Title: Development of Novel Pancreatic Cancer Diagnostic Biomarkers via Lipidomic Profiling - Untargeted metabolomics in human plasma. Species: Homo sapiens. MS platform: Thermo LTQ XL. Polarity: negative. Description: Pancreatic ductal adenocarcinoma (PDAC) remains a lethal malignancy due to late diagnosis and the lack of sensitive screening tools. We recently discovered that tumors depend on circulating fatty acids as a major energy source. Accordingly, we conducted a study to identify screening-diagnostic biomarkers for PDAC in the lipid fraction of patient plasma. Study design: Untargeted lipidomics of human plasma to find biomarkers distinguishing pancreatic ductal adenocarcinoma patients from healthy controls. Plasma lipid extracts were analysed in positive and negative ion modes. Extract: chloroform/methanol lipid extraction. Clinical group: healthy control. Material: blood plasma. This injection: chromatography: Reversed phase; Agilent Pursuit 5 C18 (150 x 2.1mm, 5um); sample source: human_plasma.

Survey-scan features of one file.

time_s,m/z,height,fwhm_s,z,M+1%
12,89.0,6.2e4,4,-,-
26,91.0,4.3e5,4,-,-
38,91.0,8.9e5,4,-,-
38,306.9,7.1e4,6,-,-
45,306.9,8.6e4,4,-,-
54,91.0,2.3e5,6,-,-
54,384.9,5.1e4,3,-,-
57,89.0,7.3e4,12,-,-
58,384.9,5.2e4,4,-,-
63,91.0,3.2e5,2,-,-
63,173.1,6.2e4,8,-,-
68,160.9,6.2e5,12,-,-
68,162.8,6.0e5,5,-,-
68,154.9,2.5e5,2,-,-
68,164.9,2.0e5,3,-,-
68,156.9,1.7e5,2,-,-
70,150.9,1.8e6,4,-,-
70,152.9,1.7e6,4,-,-
70,94.9,1.6e6,8,-,-
70,210.8,1.0e6,4,-,-
70,208.8,8.0e5,4,-,-
70,154.9,5.5e5,3,-,-
70,212.8,5.0e5,4,-,-
71,268.8,1.2e6,4,-,-
71,266.8,7.7e5,3,-,-
71,270.8,7.6e5,3,-,-
71,215.0,3.5e6,17,-,-
71,217.0,1.1e6,17,-,-
71,173.0,4.4e5,10,-,-
72,92.9,1.4e6,10,-,-
72,278.8,3.2e5,3,-,-
73,218.9,4.2e5,8,-,-
73,220.9,4.0e5,7,-,-
75,91.0,6.6e5,12,-,-
75,230.9,3.1e5,6,-,-
76,113.0,3.3e6,10,-,-
76,103.0,2.8e6,10,-,-
76,105.0,9.9e5,11,-,-
76,170.9,6.4e5,10,-,-
76,238.9,5.4e5,9,-,-
76,228.9,4.9e5,10,-,-
77,89.0,4.3e5,11,-,-
78,225.1,2.5e6,10,-,-
78,179.1,2.4e6,11,-,-
78,209.1,8.1e5,9,-,-
78,269.0,5.3e5,13,-,-
78,199.0,3.9e5,7,-,-
81,181.0,5.2e5,8,-,-
81,249.0,3.8e5,6,-,-
81,157.0,3.0e5,6,-,-
84,103.0,3.7e5,4,-,-
84,147.0,2.9e5,4,-,-
85,173.0,2.1e5,5,-,-
85,167.0,5.5e5,6,-,-
85,266.8,2.1e5,3,-,-
87,152.9,5.2e5,17,-,-
87,150.9,4.9e5,17,-,-
87,210.8,3.2e5,10,-,-
87,270.8,2.1e5,3,-,-
89,367.2,2.3e6,4,1,21
90,129.1,6.6e5,5,-,-
91,197.8,6.1e5,46,-,-
91,195.8,4.6e5,26,-,-
91,397.2,3.2e5,3,-,-
91,199.8,2.9e5,25,-,-
92,160.8,1.0e6,41,-,-
92,162.8,1.0e6,40,-,-
92,164.8,3.0e5,29,-,-
95,369.2,8.5e5,9,1,18
115,420.2,5.4e6,9,1,24
115,410.2,5.0e6,16,1,23
115,412.2,1.5e6,16,1,21
115,374.2,6.3e5,10,-,-
115,344.0,3.4e5,75,-,-
118,239.1,5.0e5,9,-,-
121,367.2,1.8e5,41,-,-
121,154.9,1.4e5,10,-,-
125,271.8,1.2e5,9,-,-
125,164.9,1.1e5,9,-,-
125,210.8,1.0e5,7,-,-
130,269.8,1.1e5,9,-,-
135,293.2,9.4e5,9,1,17
135,329.2,3.8e5,8,-,-
135,191.1,3.8e5,9,-,-
135,351.1,1.2e5,3,-,-
141,255.8,2.1e5,34,-,-
141,257.8,2.0e5,33,-,-
141,233.9,9.8e4,3,-,-
144,221.8,1.2e5,21,-,-
145,219.8,1.9e5,32,-,-
151,103.0,5.3e5,81,-,-
151,105.0,1.8e5,69,-,-
151,164.9,1.6e5,52,-,-
153,91.0,5.9e5,6,-,-
153,160.9,1.2e5,5,-,-
159,267.1,1.7e5,7,-,-
160,448.3,7.8e5,9,1,28
160,484.3,1.3e5,6,-,-
160,506.3,8.3e4,4,-,-
163,169.0,5.5e4,12,-,-
